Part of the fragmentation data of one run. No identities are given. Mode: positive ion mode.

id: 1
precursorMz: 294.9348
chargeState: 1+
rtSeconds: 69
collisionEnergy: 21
masses: [279.1316, 264.2597, 237.1421, 230.1387, 182.0448, 160.1311, 158.9611, 145.0572, 144.9450, 132.9867]
heights: [238, 197, 302, 197, 180, 557, 999, 442, 468, 556]

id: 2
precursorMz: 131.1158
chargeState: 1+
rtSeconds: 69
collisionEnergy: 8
masses: [131.1161, 129.1004, 114.0995, 113.1046, 105.0691]
heights: [999, 22, 36, 32, 19]

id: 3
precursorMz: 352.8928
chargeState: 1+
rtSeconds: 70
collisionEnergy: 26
masses: [351.0977, 263.0827, 249.1112, 248.0025, 177.0647, 175.0304, 172.1458, 158.9613, 149.0172, 119.9999]
heights: [265, 483, 493, 285, 339, 705, 316, 999, 267, 248]

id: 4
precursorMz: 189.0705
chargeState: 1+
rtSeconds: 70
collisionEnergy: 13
masses: [189.0702, 171.1451, 170.0553, 147.0611, 146.0576, 145.0810, 144.0779, 143.0696, 118.0629, 100.0741]
heights: [309, 181, 95, 125, 999, 79, 511, 93, 321, 897]

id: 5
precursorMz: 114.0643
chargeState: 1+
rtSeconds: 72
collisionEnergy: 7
masses: [114.1233, 114.1037, 114.0644]
heights: [11, 12, 999]

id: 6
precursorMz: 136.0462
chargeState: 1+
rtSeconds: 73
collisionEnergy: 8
masses: [136.0853, 136.0475]
heights: [202, 999]

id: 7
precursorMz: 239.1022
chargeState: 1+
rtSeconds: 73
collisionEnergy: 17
masses: [239.1019, 223.0877, 192.0524, 181.0233, 157.1305, 152.0352, 135.9944, 131.1153, 128.0942, 112.0970]
heights: [999, 14, 22, 20, 15, 71, 22, 253, 30, 77]

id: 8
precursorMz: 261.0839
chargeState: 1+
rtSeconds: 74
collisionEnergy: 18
masses: [261.0829, 243.0760, 202.8806, 200.0377, 198.9708, 174.0338, 157.1310, 152.1045, 144.9901, 100.0733]
heights: [999, 31, 25, 30, 47, 37, 136, 27, 87, 25]

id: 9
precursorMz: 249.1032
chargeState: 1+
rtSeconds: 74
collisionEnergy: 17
masses: [221.0894, 210.0462, 209.0327, 191.0390, 188.0321, 155.0145, 136.0456]
heights: [51, 83, 48, 135, 43, 57, 999]

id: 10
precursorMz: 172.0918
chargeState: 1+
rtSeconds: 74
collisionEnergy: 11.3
masses: [158.0612, 115.0660, 114.0639]
heights: [57, 44, 999]

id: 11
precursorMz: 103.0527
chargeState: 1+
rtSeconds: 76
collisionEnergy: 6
masses: [103.0511, 102.0419]
heights: [999, 21]

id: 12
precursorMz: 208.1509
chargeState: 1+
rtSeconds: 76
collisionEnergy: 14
masses: [208.1504, 180.0995, 150.1099, 147.1218, 146.1150, 132.0992, 120.0785, 115.0975, 114.0899, 104.0674]
heights: [999, 81, 181, 92, 740, 116, 286, 96, 84, 133]

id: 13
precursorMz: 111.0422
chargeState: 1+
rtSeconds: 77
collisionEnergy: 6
masses: [111.3668, 111.0787, 111.0422, 110.0585]
heights: [19, 121, 999, 27]

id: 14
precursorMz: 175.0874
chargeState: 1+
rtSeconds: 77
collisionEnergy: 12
masses: [175.0864, 159.0632, 158.0611, 116.0140]
heights: [204, 67, 999, 58]

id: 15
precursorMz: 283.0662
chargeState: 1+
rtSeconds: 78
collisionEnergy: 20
masses: [283.0656, 224.0225, 208.1523, 206.9884, 151.0751, 150.9116, 150.0745]
heights: [999, 54, 48, 36, 162, 38, 903]

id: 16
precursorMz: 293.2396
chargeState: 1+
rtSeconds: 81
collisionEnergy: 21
masses: [160.1306, 142.1202]
heights: [999, 134]

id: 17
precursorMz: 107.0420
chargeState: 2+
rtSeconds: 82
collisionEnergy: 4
masses: [109.1000, 109.0274]
heights: [999, 864]

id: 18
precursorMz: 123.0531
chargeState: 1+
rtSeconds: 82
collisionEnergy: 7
masses: [123.0529, 120.8784, 109.0522, 106.0303, 105.0658]
heights: [999, 32, 26, 5, 9]

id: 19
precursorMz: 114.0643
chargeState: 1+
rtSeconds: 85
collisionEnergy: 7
masses: [114.0643, 113.9622]
heights: [999, 23]

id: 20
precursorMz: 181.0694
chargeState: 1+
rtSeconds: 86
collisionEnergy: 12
masses: [181.0691, 147.0356, 139.0573, 136.0737, 125.0504, 124.0489, 121.0969, 110.0724, 108.0548, 104.0062]
heights: [999, 22, 20, 19, 51, 457, 19, 19, 41, 25]

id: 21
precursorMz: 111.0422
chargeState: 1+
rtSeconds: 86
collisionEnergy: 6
masses: [111.1141, 111.0789, 111.0425, 110.0514]
heights: [21, 97, 999, 16]

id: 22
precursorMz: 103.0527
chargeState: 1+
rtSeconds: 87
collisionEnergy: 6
masses: [103.0941, 103.0527, 102.1253, 102.0900, 102.0514]
heights: [34, 999, 25, 312, 21]

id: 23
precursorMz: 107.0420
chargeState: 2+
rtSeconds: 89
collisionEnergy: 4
masses: [109.0978, 109.0708, 109.0271]
heights: [999, 524, 154]

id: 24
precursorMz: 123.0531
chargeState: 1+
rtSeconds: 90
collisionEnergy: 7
masses: [123.0530, 106.9786, 105.0433]
heights: [999, 7, 11]

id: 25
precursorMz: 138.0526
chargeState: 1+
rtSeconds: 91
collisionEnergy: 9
masses: [138.0528, 121.0381, 120.0779, 120.0419]
heights: [468, 168, 41, 999]

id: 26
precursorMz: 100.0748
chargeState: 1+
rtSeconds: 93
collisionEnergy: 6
masses: [100.1098, 100.0784, 100.0383, 100.0177]
heights: [261, 999, 395, 350]

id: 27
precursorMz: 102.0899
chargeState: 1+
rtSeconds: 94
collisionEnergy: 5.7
masses: [102.1256, 102.0896, 102.0446, 101.0616]
heights: [151, 999, 139, 25]

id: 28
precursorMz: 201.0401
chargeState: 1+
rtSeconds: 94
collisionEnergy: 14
masses: [160.0907, 159.0893, 142.9983, 142.0824, 130.0613, 127.0202, 126.0904, 115.9779, 114.9654, 100.0732]
heights: [185, 418, 999, 208, 188, 222, 189, 160, 209, 288]

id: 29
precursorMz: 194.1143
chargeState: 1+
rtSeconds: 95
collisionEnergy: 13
masses: [194.1147, 153.0631, 138.9612, 136.9916, 135.0409, 132.1005, 125.0680, 125.0220, 116.9929, 107.0456]
heights: [611, 311, 102, 159, 999, 107, 69, 77, 137, 179]

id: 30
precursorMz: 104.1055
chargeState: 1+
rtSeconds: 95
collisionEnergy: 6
masses: [104.1056, 104.0678, 103.0920, 103.0528]
heights: [999, 6, 6, 13]

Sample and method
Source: Homo sapiens
Mass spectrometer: Agilent 6550 QTOF
Material: follicular fluid
Clinical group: unexplained infertility
Method: RPLC positive mode
Run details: fertility status: UI; sample source: Follicular fluid
Data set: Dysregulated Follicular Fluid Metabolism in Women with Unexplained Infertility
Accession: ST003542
